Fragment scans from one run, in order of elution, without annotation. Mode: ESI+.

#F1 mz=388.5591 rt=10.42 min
strong (>30%): 91.0886
medium (5-30%): 189.1679 109.1277 105.1124
weak (<5%): 332.3293 250.2463

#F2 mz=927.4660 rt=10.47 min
strong (>30%): 927.4653 925.4810 924.9893 924.4808 923.9875
medium (5-30%): 860.4298 841.3885 709.2737 653.2090 558.3580 557.3568 513.3304 210.0915 133.0685

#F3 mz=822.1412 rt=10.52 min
strong (>30%): 822.1424 818.6335 818.1361 557.5065 513.4742
medium (5-30%): 818.8210 817.6403 794.6138 514.4753 293.1814 284.1831 177.1399 133.1002 89.0696

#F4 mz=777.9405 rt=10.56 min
strong (>30%): 777.9369 774.4354 773.9333 513.3669
medium (5-30%): 775.5017 774.9469 774.5938 773.4384 770.4352 557.3835 514.3638 465.3445 177.0980 133.0739

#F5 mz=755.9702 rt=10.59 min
strong (>30%): 753.5844
medium (5-30%): 755.9698 752.5994 752.5690 752.4703 751.9626 751.4732 557.4178 513.3896 293.1344
weak (<5%): 751.5953 728.4472 177.1053 133.0766

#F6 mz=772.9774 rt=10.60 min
strong (>30%): 772.9777 770.5013 769.9984 513.3937
medium (5-30%): 771.0040 770.6246 769.6165 557.4238 514.3944 293.1364 254.1392 232.1277 210.1118 188.0997

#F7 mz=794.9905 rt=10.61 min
strong (>30%): 794.9902 792.5153 792.0077 513.3923
medium (5-30%): 793.0206 558.4180 557.4197 514.3971 310.2788 293.1350 249.1094 232.1255 166.0876 133.0794

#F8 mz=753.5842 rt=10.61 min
strong (>30%): 753.5837 751.4661 750.9654 750.4609
medium (5-30%): 751.9681 751.6029 453.3170
weak (<5%): 684.9247 684.4174 513.3859 454.3192 293.1282 249.1127 149.0948

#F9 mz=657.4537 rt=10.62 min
strong (>30%): 557.4182 514.3962 513.3925 293.1363 249.1093 177.1088 149.0931 133.0822
medium (5-30%): 657.4613 558.4224 294.1392 232.1261 221.1349 188.1003

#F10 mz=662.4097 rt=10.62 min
strong (>30%): 662.4089 513.3924 293.1361 249.1101
medium (5-30%): 660.4337 655.3517 557.4203 514.3958 232.1257 210.1132 188.1000 177.1096 166.0873 149.0925

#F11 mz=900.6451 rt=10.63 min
strong (>30%): 900.6421 898.1637 897.6717 349.2570 233.1714 186.1198 175.1296 157.1191 117.0879
medium (5-30%): 898.6678 302.2063 291.2145 273.1848 215.1406

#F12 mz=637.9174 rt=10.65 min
strong (>30%): 513.3906 293.1344 249.1089 199.1664 177.1080 149.0919
medium (5-30%): 611.3226 557.4146 514.3945 283.1731 250.1118 221.1354 188.1004 133.0814

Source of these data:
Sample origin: Homo sapiens
Mass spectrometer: maXis
Study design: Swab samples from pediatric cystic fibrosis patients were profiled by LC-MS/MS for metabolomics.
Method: maXis LC-MS/MS
Clinical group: pediatric cystic fibrosis
Study: Pediatric CF samples
Keywords: Cystic fibrosis, pediatric
